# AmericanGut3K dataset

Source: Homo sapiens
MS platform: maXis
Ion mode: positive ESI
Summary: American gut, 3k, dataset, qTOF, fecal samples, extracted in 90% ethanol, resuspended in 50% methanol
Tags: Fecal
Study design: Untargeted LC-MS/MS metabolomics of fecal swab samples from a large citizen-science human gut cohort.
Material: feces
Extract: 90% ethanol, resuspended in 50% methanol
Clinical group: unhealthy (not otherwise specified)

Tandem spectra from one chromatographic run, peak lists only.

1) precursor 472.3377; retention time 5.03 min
m/z	相対強度
89.060	3
133.085	4
171.137	100
172.141	12
453.306	16
454.310	4
470.332	12

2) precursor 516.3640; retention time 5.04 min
m/z	相対強度
89.061	4
133.086	5
171.138	100
172.141	11
497.332	25
498.335	6
514.359	33

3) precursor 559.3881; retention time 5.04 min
m/z	相対強度
89.060	5
133.085	6
171.138	100
172.141	11
541.358	19
542.362	6
559.389	11

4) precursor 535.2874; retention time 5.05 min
m/z	相対強度
145.101	1
171.136	11
225.004	1
232.165	1
251.080	2
268.145	2
290.158	8
319.380	2
347.901	1
357.258	2
363.157	2
389.173	2
439.257	2
491.236	2
519.688	2
532.296	2
533.292	44
535.288	100

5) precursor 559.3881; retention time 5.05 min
m/z	相対強度
89.060	4
133.086	6
171.137	100
172.141	10
541.358	24
542.361	7
559.387	15

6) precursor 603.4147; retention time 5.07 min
m/z	相対強度
89.061	5
133.086	6
171.138	100
172.141	11
585.385	21
586.388	7
603.415	23

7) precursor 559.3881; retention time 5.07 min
m/z	相対強度
89.060	5
133.085	5
171.138	100
172.141	10
541.358	17
542.361	5
559.388	10

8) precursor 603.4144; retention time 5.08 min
m/z	相対強度
89.061	5
133.086	7
171.138	100
172.141	10
177.112	3
585.385	22
586.389	7
603.414	25

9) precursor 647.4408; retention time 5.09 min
m/z	相対強度
89.061	6
133.086	6
171.138	100
172.141	11
177.112	3
629.412	15
630.414	4
647.441	24

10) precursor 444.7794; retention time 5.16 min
m/z	相対強度
89.061	15
127.111	8
133.085	12
171.137	100
172.140	12
177.112	5
429.117	3

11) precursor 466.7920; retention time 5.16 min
m/z	相対強度
89.060	14
127.112	4
133.085	7
166.094	4
171.138	100
172.140	13
177.112	8
188.103	3
221.138	5
273.169	3
407.196	3

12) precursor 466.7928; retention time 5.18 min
m/z	相対強度
89.060	7
127.113	3
133.085	8
147.117	3
171.137	100
172.139	6
177.116	6
229.145	4
233.068	3
391.148	7
407.199	4
458.276	4

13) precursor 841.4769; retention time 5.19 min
m/z	相対強度
107.066	4
171.137	19
172.145	4
177.111	6
189.017	4
191.085	4
199.132	8
247.150	4
313.289	4
319.230	4
384.474	4
445.221	4
457.295	4
563.277	4
619.964	4
665.444	5
781.323	8
815.945	4
837.538	13
838.524	7
839.117	4
841.481	100

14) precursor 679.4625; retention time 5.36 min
m/z	相対強度
95.052	2
146.100	2
157.100	3
171.135	3
199.149	2
200.146	3
215.128	2
225.051	2
259.168	4
319.185	2
321.237	2
357.161	3
371.161	2
393.155	2
411.183	2
449.794	2
529.160	2
559.275	2
596.815	2
677.367	3
677.415	5
679.460	100

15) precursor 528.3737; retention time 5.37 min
m/z	相対強度
80.056	6
89.062	7
109.107	8
133.083	10
143.074	6
143.104	8
146.093	6
170.099	7
185.151	100
186.154	16
205.863	8
210.116	10
213.163	7
231.170	7
253.089	6
411.159	9
432.261	6
482.308	5
511.343	10
512.353	14
526.288	6
528.375	29

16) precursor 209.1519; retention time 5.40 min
m/z	相対強度
109.016	5
121.099	8
125.984	4
135.080	6
137.133	8
149.134	7
150.060	5
153.081	4
168.107	7
194.124	11
209.154	100

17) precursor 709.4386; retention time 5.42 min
m/z	相対強度
133.103	12
177.121	11
199.156	10
217.204	11
233.157	10
277.210	13
287.181	11
297.235	15
323.257	29
339.249	27
340.256	17
357.144	13
358.156	10
377.189	11
647.307	10
692.456	12
705.416	10
706.392	11
706.442	23
707.410	20
707.462	18
709.439	100

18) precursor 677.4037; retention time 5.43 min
m/z	相対強度
133.088	14
159.099	9
177.110	9
201.149	10
242.190	10
262.132	9
323.098	10
335.165	17
339.257	21
367.252	9
369.139	13
391.235	10
464.309	10
495.261	9
613.359	11
614.876	10
621.310	9
670.409	11
673.863	11
674.494	15
675.383	27
677.403	100

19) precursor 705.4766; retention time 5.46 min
m/z	相対強度
81.068	4
135.115	5
171.136	7
185.131	3
187.151	3
189.163	3
195.137	6
215.177	5
221.159	4
243.217	4
247.167	6
339.268	10
357.145	5
357.279	100
358.278	36
359.283	7
375.285	8
376.291	4
415.282	6
523.293	5
702.401	4
703.422	15

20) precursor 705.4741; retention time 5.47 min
m/z	相対強度
93.070	5
95.084	5
133.087	9
135.118	8
149.058	4
161.134	5
171.134	9
177.126	4
215.180	8
243.206	6
261.185	5
269.212	9
285.184	7
353.203	5
355.264	10
357.278	100
358.280	45
373.273	6
375.283	11
415.281	4
645.304	6
703.430	10

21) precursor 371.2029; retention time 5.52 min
m/z	相対強度
87.045	1
89.060	2
97.066	2
133.096	2
135.124	1
151.110	1
169.122	1
178.105	2
183.173	2
193.120	1
211.169	1
221.153	3
270.988	1
275.205	1
328.201	1
329.209	1
345.204	1
346.208	2
347.184	2
369.233	2
369.271	2
371.203	100

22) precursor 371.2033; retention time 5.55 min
m/z	相対強度
131.087	2
133.100	2
135.114	2
163.149	3
181.090	3
193.073	4
195.133	2
199.046	4
201.161	2
233.191	2
251.209	3
287.272	3
328.169	3
332.261	2
335.256	2
346.225	2
347.211	4
353.985	2
369.416	2
371.205	100

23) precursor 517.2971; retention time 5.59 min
m/z	相対強度
81.069	6
87.045	9
95.085	7
109.008	6
151.100	7
177.108	8
183.166	6
187.107	5
195.140	7
198.188	5
201.122	5
227.201	8
229.178	7
238.153	6
275.241	7
324.159	5
339.252	10
379.224	5
395.256	6
455.168	5
461.221	7
517.302	100

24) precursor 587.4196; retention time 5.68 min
m/z	相対強度
89.060	4
133.086	5
199.169	100
200.172	12
569.390	15
570.391	4
587.419	11

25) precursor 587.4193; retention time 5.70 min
m/z	相対強度
89.061	4
133.085	5
199.169	100
200.172	13
569.389	16
570.392	5
587.419	13

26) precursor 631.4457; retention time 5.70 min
m/z	相対強度
89.060	6
133.085	6
199.169	100
200.172	13
613.417	14
614.420	4
631.446	18

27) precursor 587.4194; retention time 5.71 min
m/z	相対強度
89.061	4
133.086	4
199.169	100
200.172	14
569.390	17
570.392	5
587.420	12

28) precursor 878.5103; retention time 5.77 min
m/z	相対強度
133.083	6
159.118	4
189.126	4
199.147	5
277.189	4
337.212	6
457.255	6
458.249	4
577.296	5
695.368	4
776.564	4
777.586	5
781.434	7
781.531	100
782.532	36
783.527	15
784.551	5
797.502	5
803.569	8
817.382	9
818.392	5
875.435	4

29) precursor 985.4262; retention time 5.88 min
m/z	相対強度
133.091	8
145.104	13
177.109	8
195.097	8
303.212	8
362.224	8
363.240	9
423.245	8
475.260	10
804.418	8
908.647	28
909.633	9
923.421	15
925.407	10
925.454	14
926.413	9
926.509	8
981.463	22
982.456	10
982.503	8
983.444	50
985.428	100

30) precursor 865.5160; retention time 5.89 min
m/z	相対強度
171.140	8
172.143	3
215.128	5
288.189	3
367.079	3
373.189	3
455.295	5
607.319	3
648.904	3
677.404	3
781.531	26
782.539	21
783.536	8
784.534	4
796.862	3
806.444	3
813.979	4
837.993	3
861.571	9
862.594	3
863.517	3
865.510	100

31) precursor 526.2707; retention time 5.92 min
m/z	相対強度
97.102	5
107.084	5
109.103	7
119.087	11
121.102	6
133.102	15
147.118	19
203.180	29
263.199	8
285.181	15
345.204	35
403.239	6
405.223	46
406.229	14
463.267	6
465.245	96
466.251	15
467.252	7
487.845	6
523.288	37
524.291	20
526.269	100

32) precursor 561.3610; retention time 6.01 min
m/z	相対強度
102.068	2
133.087	2
166.089	1
177.110	3
213.177	1
214.188	1
221.138	2
232.134	1
279.821	1
501.320	1
509.849	2
510.351	2
510.847	2
512.327	11
512.665	1
512.825	8
513.324	1
557.837	1
558.327	2
558.366	4
559.349	3
561.362	100

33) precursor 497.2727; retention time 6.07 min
m/z	相対強度
119.079	5
123.114	6
133.094	8
157.082	6
184.072	18
214.120	5
225.120	6
227.202	6
239.118	6
253.112	8
319.208	5
325.177	8
345.196	6
377.229	13
379.262	5
437.212	8
437.248	21
446.289	42
446.794	10
448.303	6
495.245	7
497.270	100

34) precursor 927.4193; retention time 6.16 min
m/z	相対強度
89.061	5
133.089	6
177.113	5
185.132	8
197.229	4
305.224	18
365.241	7
425.265	4
567.293	4
627.312	4
688.340	4
747.357	9
807.364	5
848.629	4
866.425	7
867.402	17
868.413	9
924.464	7
924.587	6
925.445	30
925.549	6
927.421	100

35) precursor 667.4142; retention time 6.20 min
m/z	相対強度
85.102	18
87.045	21
89.061	75
133.086	81
144.079	19
166.091	28
177.113	31
210.117	19
221.139	21
227.198	19
232.132	16
247.205	30
291.233	26
333.215	16
407.203	20
451.236	16
495.254	24
660.077	20
660.418	19
665.424	59
665.760	46
667.407	100

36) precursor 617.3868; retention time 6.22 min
m/z	相対強度
80.056	16
87.045	13
89.061	77
121.065	17
124.080	19
131.070	12
133.086	100
155.097	13
166.090	15
177.112	62
188.103	13
199.126	21
221.139	25
227.199	20
243.151	15
245.933	12
247.205	19
265.164	12
291.229	18
393.968	12
540.006	24
614.360	12

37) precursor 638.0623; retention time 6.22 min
m/z	相対強度
85.102	29
87.045	30
89.061	94
121.063	28
124.080	24
133.086	100
144.076	22
166.090	35
177.112	77
188.103	20
221.136	41
227.201	45
232.130	26
247.207	37
265.159	17
291.229	28
407.198	23
451.228	23
632.045	19
636.075	31
636.381	32
638.060	78

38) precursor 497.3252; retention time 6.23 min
m/z	相対強度
87.045	4
89.060	24
133.086	20
155.098	4
177.111	12
221.138	4
227.200	100
228.203	17

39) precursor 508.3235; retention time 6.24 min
m/z	相対強度
85.102	4
89.061	21
104.106	3
133.085	16
144.077	4
166.090	5
177.114	10
184.073	6
188.105	3
210.119	4
221.140	4
227.199	100
228.203	19
279.186	3

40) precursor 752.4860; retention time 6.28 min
m/z	相対強度
227.198	2
228.204	1
551.303	3
752.487	100

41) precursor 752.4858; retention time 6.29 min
m/z	相対強度
227.199	2
228.204	1
551.305	3
752.486	100

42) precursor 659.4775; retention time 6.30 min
m/z	相対強度
89.061	6
133.085	6
227.200	100
228.203	17
641.448	11
642.452	4
659.478	17

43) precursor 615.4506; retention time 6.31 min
m/z	相対強度
89.060	4
133.086	6
227.200	100
228.203	17
597.421	14
598.425	4
615.451	14

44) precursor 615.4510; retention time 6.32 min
m/z	相対強度
89.061	5
133.086	5
177.111	3
227.200	100
228.203	16
597.421	17
598.423	6
615.451	19

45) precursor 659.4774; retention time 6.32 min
m/z	相対強度
89.060	5
133.085	6
227.200	100
228.203	16
641.447	11
642.450	4
659.478	16

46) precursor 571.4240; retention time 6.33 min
m/z	相対強度
89.060	3
133.086	4
227.200	100
228.203	17
553.395	20
554.398	6
571.424	12

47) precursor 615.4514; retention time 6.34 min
m/z	相対強度
89.061	4
133.086	5
227.200	100
228.203	17
597.420	13
598.423	5
615.451	15

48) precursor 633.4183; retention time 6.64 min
m/z	相対強度
89.062	6
133.086	8
145.100	3
177.113	6
241.217	3
243.149	3
265.174	2
315.270	2
375.281	2
415.252	2
497.311	2
557.321	3
577.332	5
584.383	4
585.402	2
629.416	2
630.420	12
630.865	2
631.387	9
631.431	10
631.882	5
633.418	100

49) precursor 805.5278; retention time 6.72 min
m/z	相対強度
133.085	2
177.112	2
188.104	1
199.146	1
307.265	2
309.258	2
325.275	1
326.268	2
327.279	1
507.270	1
569.335	1
631.340	1
749.411	1
751.385	1
801.566	2
802.511	2
802.580	4
803.448	1
803.511	1
803.586	2
803.998	1
805.528	100

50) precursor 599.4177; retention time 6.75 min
m/z	相対強度
89.060	7
133.086	5
177.113	7
227.200	100
228.202	18
255.232	12
596.891	4
597.457	4
599.418	23

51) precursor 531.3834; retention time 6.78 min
m/z	相対強度
89.061	4
133.085	5
177.112	3
255.231	47
256.234	8
522.342	2
522.843	2
529.300	8
531.386	100

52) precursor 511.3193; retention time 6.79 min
m/z	相対強度
89.060	11
133.085	16
177.112	8
227.199	15
228.204	4
255.231	74
256.234	10
327.202	3
500.328	2
500.833	3
509.351	2
509.405	4
511.318	100

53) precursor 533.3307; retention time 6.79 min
m/z	相対強度
89.061	5
133.087	6
177.111	3
227.202	9
255.232	46
256.233	8
530.855	6
531.386	100
533.331	81

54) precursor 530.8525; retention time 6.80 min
m/z	相対強度
89.061	11
133.085	13
177.110	4
188.105	3
255.230	100
256.236	16
417.245	3
457.270	3
522.333	5
522.844	4
529.298	19
530.853	11

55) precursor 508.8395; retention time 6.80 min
m/z	相対強度
89.060	10
123.115	3
133.084	12
177.111	8
211.203	3
221.137	3
227.200	38
228.202	5
255.232	100
256.233	21
500.325	3
507.292	6

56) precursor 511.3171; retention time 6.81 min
m/z	相対強度
89.061	12
133.086	8
166.090	3
177.110	5
188.102	3
210.116	2
211.202	3
227.200	54
228.203	9
254.146	2
255.231	58
256.236	14
465.336	2
508.313	2
508.832	4
509.341	2
509.408	4
511.318	100

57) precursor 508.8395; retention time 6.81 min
m/z	相対強度
89.060	15
95.085	3
133.086	10
144.078	5
177.110	4
211.205	7
227.200	79
228.202	13
255.231	100
256.234	26
465.341	4
500.329	4
500.825	5
507.289	4
508.844	7

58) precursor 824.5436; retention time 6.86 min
m/z	相対強度
255.232	2
256.235	2
595.330	2
820.592	2
824.544	100

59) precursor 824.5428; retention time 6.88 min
m/z	相対強度
255.230	3
256.234	2
595.328	3
820.592	2
824.544	100

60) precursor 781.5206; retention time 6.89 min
m/z	相対強度
779.514	100
781.520	10
